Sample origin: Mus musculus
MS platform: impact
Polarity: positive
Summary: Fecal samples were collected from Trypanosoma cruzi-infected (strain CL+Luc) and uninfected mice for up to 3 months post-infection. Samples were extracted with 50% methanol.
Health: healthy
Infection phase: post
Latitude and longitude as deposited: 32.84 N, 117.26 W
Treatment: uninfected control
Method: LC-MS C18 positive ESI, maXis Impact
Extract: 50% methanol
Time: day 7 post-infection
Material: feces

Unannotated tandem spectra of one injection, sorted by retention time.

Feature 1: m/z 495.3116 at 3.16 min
strong (>30%): 421.2141 452.2562 466.2719 467.2754 478.2719
medium (5-30%): 100.0798 112.1161 129.1427 155.1217 171.1527 213.0939 225.0936 229.2052 253.0898 271.0986 324.1615 350.1779 368.1888 422.2176 453.2591 468.2790 479.2755

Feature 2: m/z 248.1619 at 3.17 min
strong (>30%): 155.1216 225.0939
medium (5-30%): 84.0854 91.0592 103.0584 107.0533 112.1156 113.0753 119.0531 120.0603 129.1426 131.0537 179.0895 182.0761 197.0991 207.0844 210.0702 211.0764 226.0971 229.2052
weak (<5%): 104.0660 181.0685

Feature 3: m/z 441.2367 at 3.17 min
strong (>30%): 120.0844 198.0937 264.1257 357.1837 405.2043
medium (5-30%): 86.1005 110.0753 130.0680 164.1108 171.0836 177.0591 210.1130 212.1313 228.1056 230.1414 246.1169 265.1283 279.1733 311.1770 358.1876 387.1924 423.2202

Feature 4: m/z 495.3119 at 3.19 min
strong (>30%): 155.1215 421.2137 466.2714 467.2747 478.2718
medium (5-30%): 84.0853 100.0799 112.1160 129.1423 171.1523 213.0938 225.0938 229.2046 253.0886 271.0998 324.1625 350.1773 368.1879 422.2173 452.2560 453.2593 479.2744

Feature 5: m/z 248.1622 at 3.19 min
strong (>30%): 155.1217 225.0938
medium (5-30%): 84.0856 91.0585 103.0583 104.0662 107.0533 112.1160 113.0748 119.0526 120.0609 131.0528 179.0883 182.0762 197.0996 207.0842 210.0703 211.0777 226.0967
weak (<5%): 156.1239 163.0424 229.2052

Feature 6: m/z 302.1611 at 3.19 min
strong (>30%): 132.0843 159.0954
medium (5-30%): 114.0586 116.0752 120.0843 130.0689 142.0699 144.0849 160.0975 170.0628 231.1227
weak (<5%): 110.0739 136.0805

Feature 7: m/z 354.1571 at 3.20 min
strong (>30%): 130.0687 134.0628 150.0589 152.0738 163.0903 281.1306
medium (5-30%): 84.0847 120.0834 136.0792 146.0624 159.0949 195.0702 207.0778 225.0903 229.1285 249.1053 263.1197 267.1142 275.1182 279.0930 292.1474 293.1311

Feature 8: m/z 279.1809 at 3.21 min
strong (>30%): 86.1016 120.0841
medium (5-30%): 69.0748 84.0858 87.1039 107.0536 110.0757 121.0909 130.0692 130.0882 132.0853 137.0622 142.0693 147.1155 159.0948 166.0901 167.1111 170.0646 183.0985 191.0716 235.1289 262.1484

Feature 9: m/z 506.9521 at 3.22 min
strong (>30%): 134.0646 136.0799 177.1044 180.0688 195.0801 216.1005 221.0949 245.1525 256.1317 257.1152 279.1367 289.1422 317.1333 342.1681 374.1938 392.2078
medium (5-30%): 86.1011 124.0445 151.0887 197.1319 230.1406 244.1313

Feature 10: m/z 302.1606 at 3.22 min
strong (>30%): 132.0845 159.0954
medium (5-30%): 84.0857 86.0999 110.0744 114.0610 116.0745 120.0846 130.0694 142.0684 144.0848 160.0975 170.0648 231.1232 285.1319
weak (<5%): 70.0712 125.0736 130.0911 133.0851 136.0788 144.1069 147.1217

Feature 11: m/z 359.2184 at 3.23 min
strong (>30%): 120.0851
medium (5-30%): 70.0700 86.1006 116.0737 121.0868 130.0924 136.0820 140.0839 156.0815 158.0986 175.1223 183.1176 191.1213 200.1422 229.1544 253.0939 255.1486 272.1755 335.1367
weak (<5%): 167.0869 228.1353 293.1286

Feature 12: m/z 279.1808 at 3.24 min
strong (>30%): 86.1010 120.0846
medium (5-30%): 69.0755 70.0706 103.0576 107.0535 110.0767 121.0884 130.0685 130.0903 163.0797 166.0900 191.0743 262.1504
weak (<5%): 131.1329 132.0878 148.0462

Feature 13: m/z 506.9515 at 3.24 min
strong (>30%): 86.1015 134.0657 136.0800 177.1044 195.0794 221.0944 267.1007 289.1421 342.1704 374.1933
medium (5-30%): 151.0910 155.0854 167.0843 180.0693 185.0974 239.1096 245.1546 257.1159 279.1378 317.1380 356.1887 392.2065

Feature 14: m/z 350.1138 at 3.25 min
strong (>30%): 130.0535 207.0700
medium (5-30%): 84.0485 86.1016 110.0757 119.0542 120.0837 126.0255 130.0912 131.0573 136.0797 138.0396 142.0343 147.0485 148.0444 172.0642 175.0425 208.0716 290.1534
weak (<5%): 76.0252 156.0845 162.0255

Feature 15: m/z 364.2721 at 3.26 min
strong (>30%): 128.1107
medium (5-30%): 72.0857 84.0845 86.1016 100.0810 107.0531 110.0742 120.0857 127.1261 129.1081 130.0916 147.0497 147.1184 160.0826 198.1996 199.1826 206.1202 216.2126 220.1361 269.1956 277.1897 347.2354

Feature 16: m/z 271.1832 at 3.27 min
strong (>30%): 107.0532 112.1162 150.0712 155.1217 191.0737
medium (5-30%): 84.0858 108.0577 113.0746 121.0688 133.0678 134.0757 135.0487 148.0551 151.0775 156.1240 163.0785 165.0950 206.1211
weak (<5%): 129.1443 192.0779 229.2052

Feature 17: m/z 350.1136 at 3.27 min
strong (>30%): 130.0534 207.0683
medium (5-30%): 76.0263 84.0496 86.1025 110.0751 116.0211 136.0812 138.0417 142.0359 147.0483 148.0441 162.0256 172.0650 175.0412 196.0967 201.0551 208.0709
weak (<5%): 119.0540 131.0561 179.0511 306.2561

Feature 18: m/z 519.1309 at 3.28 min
strong (>30%): 304.0751 475.1279
medium (5-30%): 130.0535 148.0428 172.0625 189.0377 191.0728 194.0465 201.0663 229.1190 247.0772 275.0719 279.1379 282.0933 292.0616 297.0552 305.0781 315.0645 338.0982 387.1133 476.1316 477.1254

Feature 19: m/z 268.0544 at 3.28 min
strong (>30%): 107.0534 112.1157 150.0711 155.1219 191.0722
medium (5-30%): 84.0850 94.0690 97.9957 113.0750 120.0842 121.0699 130.0696 135.0476 138.0414 142.0222 146.0640 148.0459 151.0421 160.0321 163.0800 165.0934 206.1187

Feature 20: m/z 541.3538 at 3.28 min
strong (>30%): 191.0735 377.2565
medium (5-30%): 112.1160 129.1427 136.0795 151.0786 155.1221 192.0774 206.1206 247.1480 248.1312 265.1589 277.1948 293.1500 295.1678 303.1728 319.2049 360.2307 362.2477 378.2588 393.2849 524.3118

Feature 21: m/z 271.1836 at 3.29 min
strong (>30%): 107.0532 112.1161 150.0714 155.1217 191.0734
medium (5-30%): 84.0858 108.0573 113.0753 121.0689 135.0479 148.0557 151.0780 163.0793 165.0953 206.1211
weak (<5%): 129.1416 132.0606 133.0692 229.2046

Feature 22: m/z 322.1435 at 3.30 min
strong (>30%): 109.1051 119.0899 132.0160 137.0991 195.0882 212.1134 213.0979 230.1236 240.1083 258.1183 259.1028
medium (5-30%): 91.0588 95.0901 114.0053 120.0860 136.0806 141.0768 147.0839 154.1264 155.1116 231.1254 276.1291

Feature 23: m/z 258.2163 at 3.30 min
strong (>30%): 222.1886 240.1987
medium (5-30%): 70.0703 81.0748 95.0903 223.1914 241.2033
weak (<5%): 110.0765

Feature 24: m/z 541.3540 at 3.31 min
strong (>30%): 191.0738 377.2571
medium (5-30%): 86.1017 112.1162 129.1427 136.0798 151.0797 192.0770 206.1218 211.1462 248.1311 251.1060 265.1564 277.1931 295.1684 313.1778 319.2045 360.2291 362.2481 378.2602 458.2295 464.2541

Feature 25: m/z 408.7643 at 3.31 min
strong (>30%): 86.1009 145.1014 199.1840
medium (5-30%): 70.0712 72.0858 74.0650 84.0839 110.0752 120.0862 130.0875 136.0801 150.0601 159.1159 173.0969 175.1225 182.0860 216.1020 226.1235 244.1329 271.1789 295.1685 401.2885

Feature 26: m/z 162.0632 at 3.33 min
strong (>30%): 116.0536 162.0594
medium (5-30%): 89.0434 120.0480 144.0491
weak (<5%): 91.0609 94.0701 105.0499 117.0593 129.0482 134.0621

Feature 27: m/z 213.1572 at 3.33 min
strong (>30%): 135.1210
medium (5-30%): 79.0588 91.0596 93.0739 97.0692 105.0485 107.0896 133.1060 136.1235
weak (<5%): 149.1377 153.1304

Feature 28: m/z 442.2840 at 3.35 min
strong (>30%): 206.1211
medium (5-30%): 107.0534 205.1371 207.1242 220.1367 223.1471 276.2102 277.1946 294.2209 425.2466
weak (<5%): 72.0861

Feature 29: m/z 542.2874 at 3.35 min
strong (>30%): 187.1477 191.0741 200.0955 218.1051 236.1167 251.1422 265.1581 269.1527 279.1376 279.1734 293.1528 295.1679 313.1792 331.1891 458.2314
medium (5-30%): 86.1012 166.0899 184.0644 215.1425 221.1318 323.1624 488.2408

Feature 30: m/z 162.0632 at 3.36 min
strong (>30%): 89.0434 116.0543 144.0480
medium (5-30%): 90.0469 92.0529 117.0568 120.0479 134.0622
weak (<5%): 91.0586

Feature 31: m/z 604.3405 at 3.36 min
strong (>30%): 150.0962 180.1054 206.1207 275.1787 454.2731 520.2823 521.2858 550.2930
medium (5-30%): 162.0951 207.1238 234.1358 277.1934 366.2168 384.2306 425.2464 442.2721 455.2757 532.2801 551.2972 568.3027 586.3130 587.3177

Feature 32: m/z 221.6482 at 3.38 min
strong (>30%): 107.0534 162.0589
medium (5-30%): 108.0566 134.0637 144.0488 206.1210
weak (<5%): 121.0684

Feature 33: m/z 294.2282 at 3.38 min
strong (>30%): 181.1015 206.1208
medium (5-30%): 72.0859 100.0809 107.0537 110.0758 120.0863 134.1000 137.0634 149.0628 163.0905 207.1256 277.1967
weak (<5%): 84.0851 86.1019

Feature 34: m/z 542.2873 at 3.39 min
strong (>30%): 187.1474 200.0960 218.1057 221.1320 251.1410 265.1578 279.1379 279.1738 293.1526 295.1679 313.1788 331.1890 458.2313
medium (5-30%): 86.1011 166.0905 169.1372 184.0646 191.0726 236.1163 269.1524 323.1631 488.2399

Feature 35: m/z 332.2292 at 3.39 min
strong (>30%): 86.1008 173.1327
medium (5-30%): 70.0704 107.0523 110.0750 112.0913 119.0532 120.0836 128.1117 130.0672 130.0903 132.0854 132.1044 159.0965 161.1126 163.1165 167.0748 175.0429 206.1175 207.0676 245.1693 274.1203

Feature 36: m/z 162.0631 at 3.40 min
strong (>30%): 89.0430 116.0539 144.0484
medium (5-30%): 117.0570 120.0487 134.0627
weak (<5%): 92.0540

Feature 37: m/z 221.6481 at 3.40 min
strong (>30%): 107.0534 162.0589
medium (5-30%): 108.0564 116.0540 134.0634 144.0488 148.0418 163.0618 206.1213

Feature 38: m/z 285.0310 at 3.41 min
strong (>30%): 92.0539 108.0485 156.0151
medium (5-30%): 110.0644 120.0589 130.0207 157.0175
weak (<5%): 109.0518

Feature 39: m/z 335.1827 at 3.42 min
strong (>30%): 70.0708 112.0911 147.0473 175.0424 207.0697
medium (5-30%): 84.0858 86.1010 110.0747 119.0530 120.0854 136.0778 161.1113 162.0608 166.0929 167.0751 171.1191 176.0447 177.1040 179.0737 208.0723 223.1090 248.0690

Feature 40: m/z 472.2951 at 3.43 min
strong (>30%): 206.1209 236.1315
medium (5-30%): 72.0859 107.0537 137.0634 205.1371 207.1242 220.1357 235.1474 237.1347 250.1472 276.2102 277.1949 294.2199 306.2205 307.2055 324.2309 455.2569 456.2593
weak (<5%): 112.1162 223.1472 253.1578

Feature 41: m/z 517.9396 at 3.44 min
strong (>30%): 86.1008 130.0692 159.0960 195.0814 221.0957 257.1167 289.1419 317.1367 342.1709 374.1944 392.2049
medium (5-30%): 128.0736 134.0637 136.0790 177.1057 179.0833 180.0696 201.1273 245.1536 267.1027 285.1144 299.1259

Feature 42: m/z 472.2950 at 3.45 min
strong (>30%): 206.1208 236.1312
medium (5-30%): 72.0860 107.0535 137.0635 179.0738 205.1368 207.1241 220.1361 235.1470 237.1343 250.1462 276.2094 277.1943 294.2203 306.2204 307.2049 324.2306 455.2565 456.2596
weak (<5%): 223.1469 253.1575

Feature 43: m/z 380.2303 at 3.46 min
strong (>30%): 187.1474
medium (5-30%): 86.1011 101.0755 110.0762 120.0851 142.1267 143.1237 166.0904 188.1506
weak (<5%): 136.0798 215.1423

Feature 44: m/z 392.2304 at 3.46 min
strong (>30%): 86.1021 98.1006 120.0852 171.1527 199.1474 319.1770
medium (5-30%): 84.0856 86.0655 88.0804 109.0692 110.0773 123.1202 136.0835 142.1266 147.1177 155.1213 166.0900 200.1497 227.1432 235.1196 257.1095 320.1789

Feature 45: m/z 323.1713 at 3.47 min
strong (>30%): 136.0792 164.0742
medium (5-30%): 124.0796 165.0768 182.0845
weak (<5%): 137.0823

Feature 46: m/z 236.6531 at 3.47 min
strong (>30%): 107.0529 137.0629
medium (5-30%): 94.0464 108.0573 122.0401 138.0667 147.0951 173.0742 191.0833 206.1225 217.1031
weak (<5%): 95.0553 118.0686 145.0791 161.1089

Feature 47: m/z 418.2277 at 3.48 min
strong (>30%): 130.0692 132.0842 159.0954 170.0635
medium (5-30%): 86.1012 110.0748 124.0439 132.1042 134.0632 136.0793 142.0684 143.1205 160.0977 171.0659 177.1050 179.0838 187.1481 189.1272 195.0782 221.0954 257.1154 289.1420

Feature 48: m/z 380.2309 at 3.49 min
strong (>30%): 86.1011 120.0838 136.0806 166.0891 187.1465
medium (5-30%): 72.0866 74.0664 101.0755 110.0746 142.1267 183.1151 188.1513 215.1410 221.1305 235.1197 249.1225 253.1683 267.1367 274.1941 275.1971 289.2046 290.2079

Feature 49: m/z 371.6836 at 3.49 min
strong (>30%): 70.0697 86.1004 110.0750 120.0848 153.0693 217.1361 245.1295
medium (5-30%): 84.0501 108.0465 111.0584 116.0732 121.0474 136.0796 154.0693 156.0809 170.0946 171.0246 173.1323 175.1221 181.0642 233.1686 246.1298

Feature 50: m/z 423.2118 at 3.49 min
strong (>30%): 84.0855 110.0745 118.0901 120.0847 123.0840 129.1056 164.0726 187.0817 189.1266 235.0844 254.1625 318.1588 421.2101
medium (5-30%): 86.1019 100.0790 130.0898 136.0801 147.1166 206.1564 309.1972 317.1910 359.2016

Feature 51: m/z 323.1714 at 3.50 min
strong (>30%): 136.0799 164.0739
medium (5-30%): 84.0866 86.1025 96.0855 120.0836 124.0804 130.0910 147.1179 150.1311 151.1171 165.0778 182.0849 321.2168
weak (<5%): 110.0769 133.1060 137.0623 236.1305

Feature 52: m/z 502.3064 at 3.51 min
strong (>30%): 236.1312
medium (5-30%): 72.0859 137.0635 235.1471 237.1340 250.1466 253.1576 306.2205 307.2055 324.2311 485.2675
weak (<5%): 179.0745 308.2074

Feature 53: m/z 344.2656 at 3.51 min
strong (>30%): 86.1011 185.1687
medium (5-30%): 72.0863 85.0334 95.0894 110.0753 119.0891 120.0869 132.1061 137.1000 144.1052 147.0839 165.0927 183.0551 183.1522 187.1476 216.1768 229.1574 237.1401 239.1318 245.1908 285.1365

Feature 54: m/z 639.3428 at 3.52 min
strong (>30%): 116.0745 263.1420 265.1573 293.1512 295.1679 313.1776 323.1623 440.2205
medium (5-30%): 120.0852 200.0953 251.1436 264.1460 279.1364 294.1552 296.1702 324.1659 331.1891 341.1746 359.1837 470.2311 555.2810 621.3167

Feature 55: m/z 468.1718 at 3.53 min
strong (>30%): 206.1206 455.2556
medium (5-30%): 107.0533 137.0636 147.0485 149.0634 177.0588 179.0741 236.1308 250.1467 277.1944 294.2189 307.2044 324.2301
weak (<5%): 120.0852 220.1372

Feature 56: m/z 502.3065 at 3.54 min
strong (>30%): 236.1313
medium (5-30%): 120.0848 137.0635 206.1212 235.1472 237.1349 250.1463 253.1574 306.2205 307.2047 324.2299 485.2653
weak (<5%): 72.0866 179.0729

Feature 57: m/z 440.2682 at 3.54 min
strong (>30%): 147.0480 204.1054 206.1212 277.1935 294.2208
medium (5-30%): 72.0865 107.0531 119.0533 148.0512 201.0585 203.1204 205.1363 207.1239 220.1362 223.1478 274.1945 276.2099 278.1980 295.2216 323.0948 423.2313 425.2443

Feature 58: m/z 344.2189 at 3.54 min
strong (>30%): 85.0327 86.1006 95.0897 137.0999 165.0947 239.1306
medium (5-30%): 72.0864 107.0536 109.1057 119.0886 120.0849 132.1071 144.1054 147.0858 149.0626 155.1089 185.0843 185.1676 240.1343 245.1893 267.1245 285.1363

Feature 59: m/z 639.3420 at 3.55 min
strong (>30%): 263.1420 265.1572 293.1528 295.1677 313.1782 323.1628 331.1888 341.1741
medium (5-30%): 116.0747 120.0848 218.1053 236.1160 251.1419 264.1454 279.1370 297.1468 359.1836 440.2196 470.2316 555.2827 585.2945 621.3143

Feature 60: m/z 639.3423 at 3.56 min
strong (>30%): 116.0746 263.1420 265.1573 279.1366 293.1525 295.1679 313.1784 323.1629 331.1886 341.1738
medium (5-30%): 120.0847 218.1053 236.1158 251.1421 264.1450 269.1523 297.1479 359.1838 440.2203 470.2306 555.2837 585.2928

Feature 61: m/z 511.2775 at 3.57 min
strong (>30%): 120.0846
medium (5-30%): 70.0715 86.1019 110.0750 121.0888 146.0845 155.0857 173.1333 175.1221 177.1048 185.0985 187.1481 201.1263 213.0897 225.1021 229.1573 233.1688 239.1799 259.1675 270.1114 416.2600 509.2566

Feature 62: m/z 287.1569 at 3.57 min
strong (>30%): 215.1285
medium (5-30%): 92.0551 108.0493 110.0747 120.0854 133.1050 156.0152 158.0632 214.1015 216.1286 285.1401
weak (<5%): 107.0892 137.0636 143.0876 239.1606

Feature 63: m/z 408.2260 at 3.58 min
strong (>30%): 86.1011 120.0852 166.0909 197.1315 215.1416
medium (5-30%): 72.0865 84.0495 102.0583 110.0751 130.0901 136.0800 143.1218 147.1194 159.0951 170.1207 171.1512 173.1327 175.1225 188.0729 249.1234 279.1722 345.2277
